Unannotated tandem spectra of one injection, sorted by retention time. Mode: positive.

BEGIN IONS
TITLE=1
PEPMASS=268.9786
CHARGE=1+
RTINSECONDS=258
71.9127 9
83.0107 9
183.1158 10
217.2710 66
245.8860 18
256.8289 10
265.1087 11
268.9785 999
END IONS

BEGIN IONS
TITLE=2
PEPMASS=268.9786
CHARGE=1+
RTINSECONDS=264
87.9029 10
119.1173 11
149.0911 10
185.9023 11
217.2630 25
217.2757 53
245.8867 19
268.9786 999
END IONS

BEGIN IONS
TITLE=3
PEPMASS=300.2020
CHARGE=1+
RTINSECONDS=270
121.0337 227
282.0527 354
284.0306 999
END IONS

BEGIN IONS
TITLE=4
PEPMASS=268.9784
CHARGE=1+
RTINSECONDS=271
219.1711 13
219.1819 34
268.9784 999
END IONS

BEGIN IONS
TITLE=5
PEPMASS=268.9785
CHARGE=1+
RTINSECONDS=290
86.0318 11
95.9291 13
225.0869 18
268.9783 999
END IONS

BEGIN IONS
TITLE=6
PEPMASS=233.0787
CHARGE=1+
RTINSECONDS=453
76.9233 18
77.1039 21
167.9073 19
168.9252 28
186.9356 111
186.9470 19
191.9412 26
204.9460 85
209.9516 279
209.9640 73
227.9623 138
233.0786 999
END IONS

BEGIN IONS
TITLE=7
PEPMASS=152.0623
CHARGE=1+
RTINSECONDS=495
63.0315 18
69.9436 22
93.0528 22
111.9688 36
128.9868 47
129.9790 44
142.9594 23
146.9742 23
149.9186 20
152.0623 999
END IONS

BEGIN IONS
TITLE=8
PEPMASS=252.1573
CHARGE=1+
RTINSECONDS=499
50.0119 43
77.9571 38
84.9035 44
176.1436 83
202.9730 42
205.8985 55
211.9107 43
222.8853 73
228.9144 60
228.9263 49
229.0013 341
247.0116 342
252.1571 999
END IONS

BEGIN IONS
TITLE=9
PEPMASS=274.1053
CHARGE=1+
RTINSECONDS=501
57.9691 128
128.0429 143
130.0339 126
150.0777 210
156.9688 146
166.9950 886
168.9745 216
182.9902 955
218.1150 579
251.0889 999
274.1056 460
END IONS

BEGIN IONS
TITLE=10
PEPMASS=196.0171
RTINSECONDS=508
56.0714 63
87.1166 57
93.9679 60
96.9597 49
113.9639 475
131.9744 999
149.9855 68
151.1244 53
154.9901 341
173.0058 576
END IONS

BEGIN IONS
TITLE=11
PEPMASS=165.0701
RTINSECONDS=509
93.0704 67
118.9548 27
118.9633 172
123.9553 77
131.9534 31
132.9533 53
140.9820 34
141.9706 671
141.9792 999
142.9669 102
142.9783 33
154.9694 45
155.9693 75
165.0701 887
END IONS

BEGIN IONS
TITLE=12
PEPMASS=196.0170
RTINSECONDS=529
64.9045 71
70.0659 226
113.9639 517
117.9727 76
131.9744 999
154.0433 139
154.9902 507
167.0390 241
173.0058 754
END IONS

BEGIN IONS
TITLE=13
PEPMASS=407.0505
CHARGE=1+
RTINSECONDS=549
61.9909 32
74.8797 32
149.0092 30
241.1036 38
245.8448 31
303.3433 161
407.0500 999
END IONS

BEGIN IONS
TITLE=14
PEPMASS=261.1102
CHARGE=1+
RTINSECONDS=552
73.1078 52
107.1130 64
113.0645 69
237.9096 136
261.1103 999
END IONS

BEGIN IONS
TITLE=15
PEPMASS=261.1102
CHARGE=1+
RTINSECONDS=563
54.9631 54
107.0731 61
111.1022 54
126.8321 59
201.9104 63
233.2726 62
237.9093 114
261.1099 999
END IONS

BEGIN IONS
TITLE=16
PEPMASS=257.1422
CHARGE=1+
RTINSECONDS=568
93.0289 20
200.0766 439
201.0807 686
257.1427 999
END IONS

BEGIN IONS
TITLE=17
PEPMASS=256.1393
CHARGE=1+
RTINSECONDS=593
52.0281 21
188.9243 24
199.0835 70
200.0766 999
201.1490 22
222.8719 35
232.9339 25
256.1386 883
END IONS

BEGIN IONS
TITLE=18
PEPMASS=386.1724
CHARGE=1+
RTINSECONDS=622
55.9609 14
156.9975 18
189.9959 16
214.0555 25
221.0174 49
245.1578 18
246.0282 25
247.0360 76
274.0468 122
303.3365 52
330.1090 272
386.1719 999
END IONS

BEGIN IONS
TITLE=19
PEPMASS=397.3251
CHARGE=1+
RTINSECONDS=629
114.0958 24
139.9228 23
151.8936 27
180.2086 26
203.8373 25
265.7099 27
303.3417 104
379.2864 32
379.3141 999
397.3250 454
END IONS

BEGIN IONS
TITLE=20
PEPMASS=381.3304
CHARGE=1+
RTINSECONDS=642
51.9046 19
118.9990 18
129.0481 51
145.0426 107
172.1098 18
223.1784 35
234.1853 20
264.7827 19
303.3374 43
359.0267 35
362.8293 18
363.3193 64
365.2995 28
381.3297 999
END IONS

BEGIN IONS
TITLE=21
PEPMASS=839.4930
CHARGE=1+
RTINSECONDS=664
218.8795 247
270.9860 235
301.2117 123
303.3383 302
313.2737 151
314.2772 113
329.0275 234
339.2903 67
340.2921 69
418.2695 62
521.0790 63
578.5237 115
583.2530 860
839.4926 999
END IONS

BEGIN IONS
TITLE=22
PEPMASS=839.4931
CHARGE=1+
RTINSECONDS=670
168.8071 64
270.9860 210
288.9961 119
301.2109 63
303.3320 320
313.2740 119
314.2771 115
329.0277 282
339.2899 98
340.2928 90
578.5201 104
583.2520 999
810.0531 58
839.4932 998
END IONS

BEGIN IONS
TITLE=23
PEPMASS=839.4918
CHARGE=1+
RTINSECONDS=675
270.9865 164
288.9966 54
301.2122 68
303.3336 146
313.2742 129
314.2764 52
329.0273 291
339.2889 54
340.2944 50
425.2851 38
578.5222 50
583.2525 822
732.7249 45
839.4919 999
END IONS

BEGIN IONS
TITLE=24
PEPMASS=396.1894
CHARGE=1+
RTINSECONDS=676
169.8666 71
204.0629 218
248.1344 59
254.0745 520
271.0684 107
297.1295 653
298.1374 72
303.3272 73
303.3456 109
310.1367 112
353.1922 999
354.1984 350
355.1630 839
396.1884 81
END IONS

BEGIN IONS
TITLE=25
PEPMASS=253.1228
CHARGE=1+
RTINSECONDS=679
76.9624 15
105.0338 22
116.0454 17
132.8758 15
137.9248 15
161.0249 14
175.0755 363
177.1471 82
193.1023 23
235.1120 491
253.1198 999
END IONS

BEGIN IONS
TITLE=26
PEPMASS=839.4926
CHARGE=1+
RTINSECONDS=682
182.9702 41
270.9859 169
288.9966 49
301.2121 85
303.3305 107
303.3514 47
313.2737 70
329.0283 255
339.2903 86
340.2940 90
578.5233 79
583.2520 871
646.8427 34
839.4929 999
END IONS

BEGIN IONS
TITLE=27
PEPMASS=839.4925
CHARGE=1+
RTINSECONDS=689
198.9649 32
248.0862 26
270.9858 180
288.9943 25
301.2117 91
303.3379 61
313.2743 111
314.2775 69
329.0277 289
339.2893 61
340.2933 50
578.5226 79
583.2519 832
839.4918 999
END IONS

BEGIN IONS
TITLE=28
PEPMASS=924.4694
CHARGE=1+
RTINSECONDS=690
170.1103 34
263.7558 32
270.9859 92
301.2125 42
303.3355 77
329.0276 131
583.2526 423
839.4928 999
END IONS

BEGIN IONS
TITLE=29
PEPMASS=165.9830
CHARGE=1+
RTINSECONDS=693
119.9511 24
142.9671 999
165.9830 492
END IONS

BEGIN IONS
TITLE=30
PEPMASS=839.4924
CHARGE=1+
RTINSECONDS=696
198.9654 29
270.9861 143
286.9813 26
288.9970 27
301.2113 106
303.3314 40
313.2744 82
314.2776 63
329.0278 259
339.2904 57
340.2944 32
578.5230 54
583.2523 804
839.4924 999
END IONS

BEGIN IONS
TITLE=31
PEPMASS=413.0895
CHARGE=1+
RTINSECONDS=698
108.1210 54
165.0548 999
224.9135 86
230.1923 74
234.7982 58
303.3344 162
END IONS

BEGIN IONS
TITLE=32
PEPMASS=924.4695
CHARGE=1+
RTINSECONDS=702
78.9659 22
184.8791 25
270.9859 87
288.9958 27
301.2116 59
303.3250 45
303.3438 90
329.0280 105
493.9167 27
583.2521 504
688.7352 26
800.4495 26
839.4924 999
END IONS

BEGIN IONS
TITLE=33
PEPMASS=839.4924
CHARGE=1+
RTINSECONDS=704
218.8798 60
270.9859 199
288.9966 61
301.2108 101
303.3298 56
303.3511 31
313.2729 86
314.2773 65
329.0277 245
339.2890 47
340.2925 57
578.5224 61
583.2523 875
839.4917 999
END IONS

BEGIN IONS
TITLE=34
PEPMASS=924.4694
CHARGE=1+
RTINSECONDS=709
211.9107 21
270.9859 71
301.2116 29
303.3323 70
329.0273 130
475.3348 20
567.7189 20
583.2521 506
826.2433 22
839.3990 30
839.4918 999
839.5851 34
END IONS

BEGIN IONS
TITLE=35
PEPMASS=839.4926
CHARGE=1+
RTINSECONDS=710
219.8206 26
219.8330 27
270.9861 177
288.9964 31
301.2114 95
303.3468 39
313.2743 52
314.2776 49
329.0278 237
339.2900 33
340.2934 36
578.5236 46
583.2525 794
839.4924 999
END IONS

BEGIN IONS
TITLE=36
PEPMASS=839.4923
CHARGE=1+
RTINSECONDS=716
219.8371 35
270.9858 208
288.9969 39
301.2115 89
303.3318 29
313.2735 63
314.2772 56
329.0275 266
339.2896 53
340.2932 43
481.3130 31
578.5231 58
583.2519 772
839.4921 999
END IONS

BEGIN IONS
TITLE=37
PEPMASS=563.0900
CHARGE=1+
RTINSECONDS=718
53.9923 23
135.0609 18
164.1533 23
221.1718 22
303.3228 34
303.3435 148
491.8779 24
535.0034 24
543.3164 21
545.0801 25
563.0901 999
END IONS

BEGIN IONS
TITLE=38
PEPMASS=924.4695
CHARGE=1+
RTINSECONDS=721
270.9856 79
301.2122 42
303.3441 23
329.0280 127
583.2523 446
839.4923 999
839.5847 29
924.4745 21
END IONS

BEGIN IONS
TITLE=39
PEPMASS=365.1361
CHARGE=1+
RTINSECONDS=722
137.1109 64
174.0098 58
241.8102 60
303.3436 440
327.7327 73
340.2905 67
365.1367 999
END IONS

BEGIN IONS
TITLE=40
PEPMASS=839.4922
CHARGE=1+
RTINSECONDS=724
95.0861 23
198.9647 30
270.9859 193
288.9972 47
301.2113 85
303.3274 24
313.2733 86
314.2766 56
329.0277 275
339.2897 47
340.2919 69
578.5233 55
583.2523 879
839.4922 999
END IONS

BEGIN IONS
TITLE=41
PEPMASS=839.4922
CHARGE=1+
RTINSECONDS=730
218.8849 34
270.9859 202
288.9970 48
301.2118 95
303.3345 48
313.2733 89
314.2764 50
329.0276 249
339.2894 56
340.2929 53
481.3145 26
578.5225 76
583.2525 789
839.4920 999
END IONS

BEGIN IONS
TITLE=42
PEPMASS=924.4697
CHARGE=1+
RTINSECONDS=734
270.9859 93
301.2113 53
303.3414 25
329.0277 119
583.2524 489
839.3977 22
839.4919 999
END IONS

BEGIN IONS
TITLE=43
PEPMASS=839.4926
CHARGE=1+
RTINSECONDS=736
198.9647 20
270.9860 179
288.9970 36
301.2114 81
303.3279 28
313.2733 88
314.2765 63
329.0277 226
339.2888 51
340.2935 49
578.5223 59
583.2523 788
839.4921 999
END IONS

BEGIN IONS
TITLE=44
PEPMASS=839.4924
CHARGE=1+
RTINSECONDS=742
95.0860 21
270.9857 169
288.9965 42
301.2114 89
303.3274 53
303.3496 43
313.2734 94
314.2775 65
329.0277 241
339.2893 56
340.2932 55
578.5203 54
583.2523 742
839.4923 999
END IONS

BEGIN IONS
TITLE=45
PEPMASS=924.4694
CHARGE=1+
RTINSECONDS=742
270.9863 70
288.9962 23
301.2126 23
303.3362 107
329.0276 84
583.2524 385
839.4926 999
839.5853 34
END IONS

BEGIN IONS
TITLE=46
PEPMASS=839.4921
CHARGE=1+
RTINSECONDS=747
198.9653 28
270.9859 210
286.9802 21
288.9959 43
301.2118 88
313.2740 113
314.2770 79
329.0277 235
339.2888 73
340.2930 57
481.3123 26
578.5231 93
583.2524 777
839.4921 999
END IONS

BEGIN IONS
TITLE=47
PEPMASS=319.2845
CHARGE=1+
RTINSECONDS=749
81.0706 433
109.1014 446
138.0545 278
168.1094 277
169.1495 268
192.0711 261
196.9415 284
212.2236 301
213.8379 281
215.0338 334
303.3283 999
303.3491 545
END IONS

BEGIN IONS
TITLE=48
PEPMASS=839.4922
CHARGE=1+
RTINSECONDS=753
198.9651 22
270.9858 192
288.9966 46
301.2113 89
303.3341 40
313.2737 77
314.2775 52
329.0278 238
339.2894 68
340.2935 64
481.3146 26
578.5229 73
583.2522 899
839.4922 999
END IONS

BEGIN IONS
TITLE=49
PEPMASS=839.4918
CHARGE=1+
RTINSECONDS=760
198.9650 39
270.9859 212
288.9961 60
301.2115 100
313.2740 124
314.2775 99
329.0280 301
339.2897 74
340.2933 67
481.3151 24
577.5214 21
578.5226 90
583.2523 847
839.4927 999
END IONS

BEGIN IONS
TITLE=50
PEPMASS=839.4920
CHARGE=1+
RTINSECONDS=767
198.9650 36
218.7666 46
270.9858 188
288.9966 67
301.2113 94
303.3276 31
313.2737 106
314.2774 72
329.0277 251
339.2894 70
340.2929 57
578.5220 71
583.2523 872
839.4924 999
END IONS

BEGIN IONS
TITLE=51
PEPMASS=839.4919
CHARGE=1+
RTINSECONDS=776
95.0862 29
217.9745 42
270.9860 164
288.9968 44
301.2112 94
303.3419 67
313.2737 128
314.2774 73
329.0276 248
339.2895 94
340.2928 80
578.5226 96
583.2521 789
839.4922 999
END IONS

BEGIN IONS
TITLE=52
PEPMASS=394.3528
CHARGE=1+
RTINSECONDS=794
100.1192 54
111.8816 71
121.8908 57
200.0766 61
303.3255 218
303.3477 294
394.3474 999
END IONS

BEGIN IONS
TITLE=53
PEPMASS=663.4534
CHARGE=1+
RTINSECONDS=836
55.0280 28
57.0707 63
303.3357 43
327.0779 148
383.1407 369
439.2033 565
495.2659 999
551.3282 452
607.3908 308
663.4532 90
END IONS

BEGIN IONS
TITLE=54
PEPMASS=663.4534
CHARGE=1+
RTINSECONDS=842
55.0281 34
57.0706 68
303.3336 55
327.0780 166
383.1406 430
439.2031 648
495.2656 999
551.3283 568
607.3906 420
663.4539 116
END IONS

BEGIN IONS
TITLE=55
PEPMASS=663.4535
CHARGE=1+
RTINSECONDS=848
55.0283 32
57.0707 56
136.0618 27
303.3326 81
327.0782 169
383.1407 469
439.2035 615
439.2384 28
495.2660 999
495.3088 32
551.3286 536
607.3909 401
663.4529 110
END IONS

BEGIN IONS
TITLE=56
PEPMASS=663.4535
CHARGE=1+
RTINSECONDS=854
55.0282 35
57.0706 51
136.0618 32
149.0960 37
223.7410 33
303.3397 62
327.0775 176
383.1402 364
439.2033 569
495.2657 999
495.3080 40
551.3280 446
607.3912 340
663.4522 87
END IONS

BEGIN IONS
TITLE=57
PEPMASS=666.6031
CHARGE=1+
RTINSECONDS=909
153.0037 35
155.0190 198
171.0139 999
178.0351 83
194.0299 187
212.0404 27
303.3337 21
391.3058 223
407.3008 42
414.3218 30
643.5862 206
648.6639 32
END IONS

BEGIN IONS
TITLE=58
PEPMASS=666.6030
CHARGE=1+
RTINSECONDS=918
153.0036 40
155.0190 203
171.0139 999
178.0350 55
194.0300 224
212.0404 32
391.3061 199
407.3011 37
414.3212 55
643.5875 231
648.6653 39
END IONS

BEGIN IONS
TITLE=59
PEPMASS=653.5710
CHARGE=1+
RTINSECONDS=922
80.0899 38
100.1279 33
155.0192 81
169.0346 84
171.0139 349
185.0297 504
303.3444 211
315.9074 33
341.0488 36
382.3913 36
477.5397 40
653.5719 999
END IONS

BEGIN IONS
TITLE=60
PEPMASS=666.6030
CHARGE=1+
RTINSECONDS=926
153.0034 37
155.0190 189
171.0140 999
178.0347 58
194.0301 135
212.0400 23
303.3449 24
391.3058 209
407.3006 40
414.3217 23
643.5873 186
648.6631 27
END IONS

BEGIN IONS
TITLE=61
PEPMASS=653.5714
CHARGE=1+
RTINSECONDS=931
74.9101 38
95.0012 38
155.0190 51
169.0348 148
171.0140 301
185.0298 629
239.2765 38
267.2299 39
303.3346 104
653.5723 999
END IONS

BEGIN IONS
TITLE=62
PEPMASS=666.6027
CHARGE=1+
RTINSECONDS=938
153.0032 45
155.0191 202
156.9981 21
171.0140 999
178.0352 67
194.0300 196
212.0403 30
303.3466 45
391.3056 182
407.3006 43
414.3203 25
643.5875 149
648.6625 29
END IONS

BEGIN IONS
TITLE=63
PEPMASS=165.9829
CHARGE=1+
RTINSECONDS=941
119.9512 23
124.0872 58
142.9670 999
165.9830 587
END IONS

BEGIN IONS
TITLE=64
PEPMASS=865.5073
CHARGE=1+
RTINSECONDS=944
130.0782 43
215.2018 43
270.9853 195
303.3339 270
322.8680 42
327.2264 73
329.0277 260
400.8169 45
477.3010 41
522.2386 50
583.2533 484
609.2670 279
656.3220 43
865.5075 999
END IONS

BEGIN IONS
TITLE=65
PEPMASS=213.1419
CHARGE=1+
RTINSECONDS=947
129.0481 86
131.0273 22
145.0429 152
147.0221 13
148.9433 8
166.9545 5
179.1000 34
195.1314 139
197.1106 69
213.1418 999
END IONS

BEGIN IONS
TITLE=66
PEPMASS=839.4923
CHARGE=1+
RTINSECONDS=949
81.0706 24
109.1016 28
198.9652 46
270.9858 189
288.9962 49
301.2114 108
313.2738 117
314.2773 77
329.0277 255
339.2887 72
340.2928 69
578.5213 72
583.2522 814
839.4922 999
END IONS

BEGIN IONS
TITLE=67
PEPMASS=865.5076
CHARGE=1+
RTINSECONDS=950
198.9654 33
219.8449 53
219.8557 29
266.8069 27
270.9859 205
288.9983 40
301.2117 56
303.3376 116
327.2275 111
329.0276 290
523.4620 29
583.2520 603
609.2680 345
865.5078 999
END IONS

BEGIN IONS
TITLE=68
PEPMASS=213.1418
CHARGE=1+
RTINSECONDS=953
129.0481 78
131.0273 23
145.0429 155
147.0221 12
162.9926 9
179.1000 33
195.1313 134
197.1106 65
213.1418 999
END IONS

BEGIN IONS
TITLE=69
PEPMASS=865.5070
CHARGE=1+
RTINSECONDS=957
91.0555 25
97.9519 25
124.8506 25
192.0024 25
194.9106 28
270.9860 144
288.9970 47
301.2116 33
303.3347 312
327.2281 52
329.0280 257
583.2529 487
609.2673 286
865.5078 999
END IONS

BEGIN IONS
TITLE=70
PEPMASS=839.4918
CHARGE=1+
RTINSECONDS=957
198.9651 32
270.9861 177
286.9814 18
288.9972 37
301.2123 97
303.3396 26
313.2737 38
314.2773 21
329.0277 240
339.2897 28
481.3124 17
578.5256 24
583.2523 798
839.4924 999
END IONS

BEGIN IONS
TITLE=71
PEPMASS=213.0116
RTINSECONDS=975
77.0627 269
89.8990 243
90.0027 240
111.8579 222
129.0481 277
145.0426 341
148.9434 359
148.9688 999
166.9793 324
171.9841 366
172.0057 570
173.1394 262
190.0159 682
END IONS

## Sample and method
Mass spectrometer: Orbitrap QExactive HF
Preparation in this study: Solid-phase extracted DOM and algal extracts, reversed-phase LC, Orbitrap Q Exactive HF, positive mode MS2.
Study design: Interlaboratory comparison of LC-MS/MS analysis of marine dissolved organic matter and algal extracts. Samples include algal extract, a marine DOM mixture, and their mixtures at different ratios, with blanks and QC.
Run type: standard
Project: DOM Interlab-LCMS 2021 - lab15
MassIVE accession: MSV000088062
